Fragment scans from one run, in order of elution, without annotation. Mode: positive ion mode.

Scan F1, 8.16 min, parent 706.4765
strong (>30%): 87.0454 89.0611 133.0882
medium (5-30%): 101.0613 103.0406 103.0770 129.0932 147.1040 177.1155 191.1314
weak (<5%): 85.0660 87.0636 90.0644 94.0716 102.0692 109.0770 117.0930 124.0828 127.0775 131.0725 131.0905 131.1091 153.1043 173.1205 175.0997 221.1428 235.1589 337.2276

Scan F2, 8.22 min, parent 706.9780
strong (>30%): 87.0458 89.0615 133.0888
medium (5-30%): 89.0546 101.0618 102.0696 129.0937 133.0762 147.1048 177.1162 191.1322
weak (<5%): 85.0664 87.0391 87.0818 90.0649 103.0775 109.0769 115.0771 117.0936 124.0833 127.0774 131.0730 131.0904 134.0924 173.1215 175.1000 221.1444 235.1607

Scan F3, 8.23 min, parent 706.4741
strong (>30%): 87.0457 89.0615 133.0887
medium (5-30%): 87.0391 89.0545 101.0617 102.0695 129.0937 133.0761 147.1047 177.1161
weak (<5%): 85.0664 90.0648 103.0774 109.0776 115.0775 117.0933 124.0833 131.0729 131.0914 134.0923 146.0969 153.1050 173.1212 175.1004 191.1322 221.1438 235.1595

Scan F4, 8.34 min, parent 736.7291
strong (>30%): 87.0452 89.0609 133.0879
medium (5-30%): 101.0611 102.0689 117.0927 129.0929 131.0722 134.0912 177.1151
weak (<5%): 85.0660 88.0484 90.0643 103.0403 103.0768 109.0769 124.0824 127.0773 146.0961 147.1038 155.1007 168.1092 173.1196 175.0992 178.1185 191.1308 221.1424 283.1791

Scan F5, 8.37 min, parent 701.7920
strong (>30%): 87.0458 89.0615 133.0888
medium (5-30%): 85.0665 87.0391 89.0546 101.0618 102.0697 103.0411 103.0775 109.0776 117.0936 129.0938 133.0761 177.1162
weak (<5%): 87.0640 90.0649 124.0833 127.0780 131.0731 131.0915 147.1048 153.1049 173.1212 175.1004 191.1324 221.1439 235.1599

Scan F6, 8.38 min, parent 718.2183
strong (>30%): 87.0453 89.0609 133.0880
medium (5-30%): 85.0660 101.0612 102.0690 117.0927 124.0825 129.0930 131.0723 177.1152
weak (<5%): 90.0643 103.0404 103.0769 109.0769 113.0613 127.0774 131.0905 134.0913 146.0959 147.1039 153.1040 173.1200 175.0993 186.2248 191.1310 221.1423 235.1585

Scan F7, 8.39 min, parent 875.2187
strong (>30%): 133.0856 186.2216
medium (5-30%): 101.0593 117.0906 129.0907 177.1120 187.2249
weak (<5%): 102.0672 103.0751 113.0594 115.0747 124.0801 127.0752 131.0701 131.0881 134.0889 145.0862 146.0930 147.1016 173.1177 175.0965 191.1277 195.1214 221.1383 235.1558 239.1490 327.2020 411.2494

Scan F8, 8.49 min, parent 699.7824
strong (>30%): 87.0453 89.0610 133.0880
medium (5-30%): 101.0612 102.0690 117.0927 124.0826 177.1153
weak (<5%): 83.0503 85.0659 88.0488 90.0643 103.0767 109.0768 113.0613 115.0771 127.0774 129.0930 131.0724 131.0904 134.0915 146.0960 147.1039 173.1204 175.0994 178.1188 191.1310 221.1422

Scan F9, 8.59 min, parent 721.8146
strong (>30%): 87.0452 89.0609 133.0879
medium (5-30%): 101.0611 102.0689 129.0928 147.1039 177.1151
weak (<5%): 85.0659 88.0487 90.0642 103.0768 109.0768 113.0612 115.0772 117.0928 124.0825 127.0773 131.0721 131.0906 134.0912 146.0961 153.1042 173.1200 175.0988 191.1310 221.1421 235.1588

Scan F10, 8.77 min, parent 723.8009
strong (>30%): 87.0458 89.0615 133.0889
medium (5-30%): 87.0391 89.0546 101.0618 102.0697 129.0939 133.0762 177.1163
weak (<5%): 85.0665 90.0650 101.0534 103.0775 109.0777 113.0619 115.0782 117.0935 124.0835 127.0782 131.0732 131.1094 134.0922 147.1050 173.1213 175.1007 191.1324 221.1441

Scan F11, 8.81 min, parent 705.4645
strong (>30%): 87.0452 89.0609 133.0879
medium (5-30%): 101.0611 102.0689 129.0929 147.1037 177.1151
weak (<5%): 81.0709 85.0659 90.0642 103.0769 109.0768 113.0611 115.0766 117.0926 124.0826 127.0772 131.0722 131.1083 134.0913 146.0958 173.1198 175.0990 191.1309 221.1421 235.1584 564.5165

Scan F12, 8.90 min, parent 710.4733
strong (>30%): 87.0453 89.0610 133.0881
medium (5-30%): 85.0660 101.0612 102.0691 103.0769 117.0928 129.0930 147.1039 177.1153 191.1311
weak (<5%): 87.0818 88.0489 90.0643 109.0769 115.0770 124.0824 127.0774 131.0724 131.0906 131.1088 134.0915 146.0962 173.1200 175.0994 221.1425 235.1587

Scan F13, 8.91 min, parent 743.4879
strong (>30%): 87.0452 89.0609 133.0880
medium (5-30%): 87.0635 90.0643 101.0611 102.0690 129.0929 177.1152
weak (<5%): 85.0660 88.0486 103.0767 109.0769 113.0611 115.0767 117.0927 124.0825 127.0773 131.0723 131.1072 134.0913 146.0951 147.1039 173.1203 175.0983 191.1307 221.1424 235.1569

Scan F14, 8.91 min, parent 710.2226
strong (>30%): 87.0453 89.0610 133.0881
medium (5-30%): 85.0661 87.0635 101.0613 102.0691 103.0770 117.0928 129.0931 147.1041 177.1153
weak (<5%): 90.0644 109.0769 113.0614 115.0766 124.0826 127.0773 131.0726 131.0905 134.0913 146.0959 153.1043 173.1200 175.0992 191.1309 221.1430 235.1587

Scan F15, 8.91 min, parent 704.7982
strong (>30%): 87.0452 89.0609 133.0880
medium (5-30%): 85.0660 101.0611 102.0690 129.0930 147.1038 177.1151
weak (<5%): 83.0504 87.0818 90.0643 103.0768 109.0769 115.0771 117.0926 124.0824 127.0773 131.0722 131.0904 131.1086 134.0913 146.0958 173.1199 175.0998 191.1308 221.1424 563.5138

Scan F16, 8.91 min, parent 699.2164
strong (>30%): 87.0452 89.0609 133.0880
medium (5-30%): 85.0659 87.0635 101.0611 102.0690 103.0769 129.0929 147.1038 177.1151
weak (<5%): 81.0706 83.0501 90.0644 109.0769 115.0765 117.0928 124.0824 127.0772 131.0723 131.0901 131.1082 134.0915 146.0959 173.1201 175.0992 191.1311 221.1416

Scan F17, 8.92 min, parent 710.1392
strong (>30%): 87.0454 89.0610 133.0881
medium (5-30%): 85.0661 87.0636 101.0613 102.0691 103.0770 117.0930 129.0930 147.1040 177.1153 191.1313
weak (<5%): 90.0643 109.0769 113.0610 115.0773 124.0826 127.0775 131.0725 131.0903 134.0915 146.0954 153.1040 173.1204 175.0995 221.1426 235.1587

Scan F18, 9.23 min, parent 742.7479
strong (>30%): 87.0453 89.0610 133.0880
medium (5-30%): 85.0660 101.0612 102.0691 103.0769 129.0930 147.1039 177.1152 191.1308
weak (<5%): 87.0635 90.0645 109.0769 113.0615 117.0928 124.0824 127.0774 131.0725 131.0905 131.1088 134.0913 146.0960 153.1039 173.1203 175.0989 221.1425 235.1583

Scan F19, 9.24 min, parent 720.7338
strong (>30%): 87.0453 89.0610 133.0881
medium (5-30%): 85.0660 87.0635 101.0612 102.0690 103.0769 129.0930 147.1039 177.1153 191.1312
weak (<5%): 83.0503 90.0644 109.0769 117.0927 124.0825 127.0773 131.0724 131.0905 131.1086 134.0915 146.0961 153.1042 173.1204 175.0996 221.1426 235.1581

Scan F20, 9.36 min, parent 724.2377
strong (>30%): 87.0453 89.0610 133.0881
medium (5-30%): 85.0660 87.0636 101.0612 103.0769 129.0931 147.1039 177.1153 191.1310
weak (<5%): 83.0503 87.0817 90.0644 94.0715 102.0691 109.0770 115.0772 117.0929 124.0826 127.0773 131.0723 131.0906 131.1088 134.0916 173.1205 221.1429 235.1584

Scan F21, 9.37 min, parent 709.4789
strong (>30%): 87.0452 89.0609 133.0880
medium (5-30%): 85.0659 87.0635 101.0612 102.0690 103.0768 129.0930 147.1039 177.1151 191.1310
weak (<5%): 81.0709 83.0504 87.0818 90.0644 109.0768 117.0927 124.0827 127.0774 131.0722 131.0903 131.1082 134.0917 173.1201 205.1469 221.1422 235.1580

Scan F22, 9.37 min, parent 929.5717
strong (>30%): 144.0653 350.2686 398.2903 416.3007
medium (5-30%): 96.0441 126.0547 332.2578 380.2799
weak (<5%): 98.0598 99.0439 101.0595 108.0441 109.0282 127.0390 133.0857 162.0760 177.1118 219.2103 237.2216 254.2477 320.2581 338.2689 362.2681 929.5784

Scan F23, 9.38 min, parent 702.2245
strong (>30%): 87.0452 89.0609 133.0880
medium (5-30%): 85.0660 87.0634 101.0611 103.0768 109.0769 129.0930 147.1039 177.1152 191.1309
weak (<5%): 87.0816 90.0642 102.0689 115.0771 117.0926 124.0825 127.0774 131.0723 131.0905 131.1086 134.0913 146.0955 173.1203 205.1476 221.1420 235.1581

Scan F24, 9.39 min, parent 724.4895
strong (>30%): 87.0453 89.0609 133.0880
medium (5-30%): 85.0660 101.0612 102.0690 103.0769 129.0930 131.0722 147.1038 177.1152 191.1311
weak (<5%): 90.0643 109.0769 115.0773 117.0927 124.0826 127.0772 131.0904 131.1086 134.0913 143.1086 145.0881 153.1039 161.1201 173.1201 221.1422 235.1579

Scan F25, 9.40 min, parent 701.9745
strong (>30%): 87.0458 89.0615 133.0888
medium (5-30%): 85.0666 87.0391 87.0639 89.0546 101.0618 102.0697 103.0775 129.0938 133.0762 147.1048 177.1162 191.1324
weak (<5%): 90.0651 94.0720 109.0775 115.0782 117.0937 124.0833 127.0784 131.0730 131.0912 134.0926 173.1213 221.1437 235.1596

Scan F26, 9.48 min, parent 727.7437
strong (>30%): 87.0452 89.0609 133.0880
medium (5-30%): 85.0660 101.0611 102.0690 103.0768 117.0926 129.0929 147.1039 177.1152 191.1310 221.1422
weak (<5%): 87.0634 90.0643 109.0769 115.0770 124.0825 127.0774 131.0723 131.0905 131.1088 134.0912 146.0960 155.1017 173.1203 175.0994 235.1583

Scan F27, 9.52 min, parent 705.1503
strong (>30%): 87.0453 89.0610 133.0880
medium (5-30%): 85.0660 87.0634 101.0612 103.0769 109.0770 129.0930 147.1039 177.1153 191.1312 564.5176
weak (<5%): 81.0711 87.0817 94.0714 102.0690 117.0927 127.0774 131.0724 131.0904 131.1086 173.1201 205.1472 221.1421 235.1587 249.1749 563.5139

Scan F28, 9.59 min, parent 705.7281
strong (>30%): 87.0452 89.0609 133.0880
medium (5-30%): 85.0660 87.0634 101.0612 103.0768 129.0929 147.1039 177.1152 191.1311 564.5182
weak (<5%): 81.0710 87.0817 90.0643 102.0689 109.0770 115.0770 117.0926 124.0824 127.0772 131.0723 131.0905 131.1084 134.0914 173.1200 205.1471 221.1426

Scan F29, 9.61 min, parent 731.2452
strong (>30%): 87.0453 89.0610 133.0881
medium (5-30%): 85.0660 87.0635 101.0612 102.0691 103.0769 129.0931 147.1040 177.1154 191.1312
weak (<5%): 83.0503 87.0817 90.0645 109.0770 115.0771 117.0929 124.0826 127.0776 131.0725 131.0905 131.1090 134.0914 173.1202 175.0998 221.1425 235.1586

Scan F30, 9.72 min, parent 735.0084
strong (>30%): 87.0452 89.0609 133.0879
medium (5-30%): 90.0643 101.0611 102.0690 117.0927 124.0824 131.0723 155.1014 177.1151 199.1286 221.1422
weak (<5%): 85.0659 103.0768 115.0769 129.0929 134.0913 146.0959 147.1039 175.0991 191.1312 243.1562 265.1692 283.1810 309.1962 353.2236 397.2515

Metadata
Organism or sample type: Burkholderia
Acquired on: Orbitrap ID-X
Preparation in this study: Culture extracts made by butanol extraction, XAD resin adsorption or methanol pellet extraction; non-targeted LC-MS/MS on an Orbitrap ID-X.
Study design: Lasso peptide biosynthetic gene clusters were expressed in heterologous hosts (Burkholderia, Escherichia coli, Streptomyces coelicolor). Cultures were grown in different media and extracted with several methods, with empty-vector strains as controls.
Method: Orbitrap ID-X LC-MS/MS
Extract: XAD resin
Medium: M20
Title: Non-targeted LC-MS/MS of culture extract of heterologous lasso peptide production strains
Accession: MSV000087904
